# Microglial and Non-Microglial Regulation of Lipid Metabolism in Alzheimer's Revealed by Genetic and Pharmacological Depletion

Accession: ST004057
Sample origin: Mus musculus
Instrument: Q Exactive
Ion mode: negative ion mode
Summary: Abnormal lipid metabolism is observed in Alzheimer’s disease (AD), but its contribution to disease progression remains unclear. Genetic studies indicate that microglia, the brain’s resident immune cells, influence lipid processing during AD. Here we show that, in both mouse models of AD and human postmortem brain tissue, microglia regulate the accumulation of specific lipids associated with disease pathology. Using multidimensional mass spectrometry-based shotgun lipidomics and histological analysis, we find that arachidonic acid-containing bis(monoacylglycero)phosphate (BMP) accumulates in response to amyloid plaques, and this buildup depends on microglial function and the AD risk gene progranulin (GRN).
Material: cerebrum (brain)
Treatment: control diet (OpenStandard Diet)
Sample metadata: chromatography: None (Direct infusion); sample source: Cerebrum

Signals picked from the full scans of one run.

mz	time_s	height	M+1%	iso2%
774.939	158	2.2e4	-	-
768.954	158	2.2e4	-	-
674.948	158	2.1e4	-	-
840.527	158	2.1e4	-	-
800.541	158	2.1e4	-	-
776.558	158	2.1e4	-	-
718.440	158	2.1e4	-	-
686.855	158	2.0e4	-	-
924.930	158	2.0e4	-	-
904.615	158	2.0e4	133	-
723.261	158	2.0e4	-	-
811.895	158	1.9e4	-	-
862.651	158	1.8e4	-	-
728.902	158	1.8e4	-	-
906.923	158	1.8e4	-	-
822.943	158	1.8e4	-	-
892.530	158	1.8e4	-	-
728.376	158	1.7e4	-	-
862.606	158	1.7e4	-	-
852.573	158	1.7e4	-	-
769.500	158	1.7e4	-	-
844.640	158	1.7e4	-	-
613.300	158	1.7e4	-	-
834.484	158	1.6e4	-	-
842.426	158	1.6e4	-	-
934.940	158	1.6e4	-	-
796.510	158	1.6e4	-	-
556.964	158	1.6e4	-	-
628.909	158	1.6e4	-	-
814.558	158	1.5e4	-	-
617.355	158	1.5e4	-	-
742.954	158	1.4e4	-	-
996.971	158	1.3e4	-	-
769.390	158	1.3e4	-	-
861.546	158	1.3e4	-	-
590.675	158	1.3e4	-	-
964.865	158	1.2e4	-	-
866.923	158	1.2e4	-	-
581.964	158	1.1e4	-	-
575.442	158	1.1e4	-	-
609.451	158	1.1e4	-	-
608.940	158	1.1e4	-	-
710.430	159	9.1e4	43	-
758.930	159	9.0e4	-	-
942.923	159	8.2e4	-	-
809.934	159	7.8e4	-	-
660.446	159	7.7e4	51	-
776.434	159	7.0e4	71	-
746.510	159	6.8e4	-	-
756.379	159	6.7e4	47	-
767.935	159	6.6e4	-	-
826.431	159	6.3e4	131	-
560.452	159	6.3e4	-	-
825.545	159	6.2e4	-	-
882.525	159	6.2e4	-	-
684.942	159	6.2e4	-	-
693.443	159	6.0e4	-	-
991.913	159	5.8e4	-	-
793.435	159	5.8e4	-	-
593.448	159	5.3e4	46	-
836.941	159	4.5e4	-	-
659.547	159	4.4e4	43	-
881.515	159	4.2e4	-	-
843.431	159	4.1e4	-	-
695.475	159	4.0e4	-	-
816.573	159	4.0e4	-	-
641.945	159	4.0e4	-	-
739.379	159	3.8e4	65	41
627.450	159	3.6e4	-	-
950.920	159	3.6e4	-	-
772.525	159	3.5e4	66	38
679.357	159	3.5e4	-	-
593.234	159	3.4e4	-	-
748.521	159	3.4e4	-	-
651.947	159	3.3e4	-	-
575.955	159	3.2e4	-	-
591.948	159	3.2e4	-	-
752.846	159	3.1e4	-	-
878.600	159	3.0e4	-	-
830.531	159	2.9e4	-	-
893.427	159	2.9e4	60	-
833.550	159	2.9e4	-	-
764.521	159	2.8e4	43	-
635.447	159	2.8e4	-	-
983.916	159	2.7e4	-	-
594.961	159	2.7e4	-	-
720.516	159	2.6e4	149	-
791.936	159	2.6e4	-	-
821.514	159	2.6e4	91	-
759.432	159	2.6e4	-	-
863.561	159	2.5e4	-	-
722.511	159	2.4e4	-	-
610.280	159	2.4e4	-	-
844.560	159	2.4e4	-	-
861.891	159	2.3e4	-	-
711.901	159	2.3e4	-	-
737.994	159	2.3e4	-	-
826.514	159	2.3e4	-	-
746.485	159	2.3e4	-	-
809.550	159	2.3e4	-	-
802.557	159	2.2e4	-	-
902.931	159	2.2e4	-	-
700.526	159	2.1e4	-	-
736.985	159	2.0e4	-	-
768.436	159	2.0e4	-	-
892.422	159	2.0e4	-	-
802.956	159	2.0e4	-	-
880.941	159	1.9e4	-	-
779.560	159	1.9e4	-	-
595.913	159	1.9e4	-	-
723.494	159	1.9e4	-	-
728.557	159	1.9e4	-	-
809.516	159	1.9e4	-	-
966.916	159	1.8e4	-	-
992.416	159	1.8e4	-	-
828.896	159	1.8e4	-	-
738.958	159	1.8e4	-	-
911.888	159	1.8e4	-	-
957.922	159	1.8e4	-	-
580.646	159	1.8e4	-	-
649.277	159	1.7e4	-	-
588.301	159	1.7e4	-	-
940.826	159	1.7e4	-	-
716.521	159	1.7e4	-	-
751.000	159	1.6e4	-	-
701.438	159	1.6e4	104	-
747.977	159	1.5e4	119	-
802.513	159	1.5e4	-	-
928.888	159	1.5e4	-	-
691.525	159	1.5e4	-	-
668.960	159	1.5e4	-	-
846.525	159	1.5e4	-	-
922.917	159	1.5e4	-	-
643.552	159	1.5e4	-	-
588.678	159	1.5e4	-	-
761.898	159	1.5e4	-	-
561.216	159	1.4e4	-	-
582.281	159	1.4e4	-	-
653.305	159	1.4e4	-	-
736.948	159	1.4e4	-	-
724.964	159	1.3e4	-	-
872.838	159	1.3e4	-	-
796.985	159	1.3e4	-	-
606.961	159	1.3e4	-	-
841.499	159	1.2e4	-	-
743.438	159	5.8e4	-	-
883.923	159	3.8e4	-	-
867.928	159	3.6e4	-	-
691.943	159	3.4e4	-	-
833.926	159	3.0e4	-	-
600.943	159	2.5e4	-	-
943.424	159	2.2e4	-	-
678.906	159	2.1e4	-	-
761.993	159	1.9e4	-	-
961.885	159	1.8e4	-	-
806.528	159	1.8e4	-	-
801.432	159	1.8e4	-	-
948.858	159	1.7e4	-	-
916.921	159	1.6e4	-	-
944.884	159	1.6e4	-	-
851.428	159	1.6e4	-	-
672.953	159	1.5e4	-	-
735.441	159	1.3e4	-	-
760.484	159	1.2e4	-	-
552.455	159	1.2e4	-	-
994.881	159	1.2e4	-	-
692.444	163	6.9e3	-	-
909.423	163	4.2e4	-	-
619.915	163	3.0e4	-	-
933.920	163	2.8e4	-	-
881.515	163	2.6e4	-	-
795.441	163	2.6e4	29	-
772.525	163	2.5e4	-	-
756.934	163	2.4e4	-	-
668.443	163	1.7e4	-	-
735.441	163	1.6e4	-	-
727.443	163	1.0e4	-	-
862.651	163	9.9e3	-	-
683.936	163	9.9e3	-	-
777.561	163	9.2e3	-	-
785.438	163	8.9e3	-	-
654.962	163	8.0e3	-	-
745.903	163	7.8e3	-	-
973.781	164	8.1e4	-	-
975.918	164	7.7e4	-	-
811.529	164	6.6e4	24	-
889.624	164	6.1e4	47	-
760.510	164	6.1e4	51	76
774.541	164	5.5e4	60	-
776.939	164	5.3e4	-	-
795.547	164	4.8e4	-	-
804.515	164	4.6e4	-	-
921.847	164	4.2e4	-	-
804.573	164	4.1e4	-	-
938.830	164	4.1e4	-	-
825.545	164	4.0e4	31	-
767.539	164	3.7e4	-	-
857.465	164	3.4e4	-	-
695.475	164	3.3e4	-	-
679.357	164	3.3e4	37	-
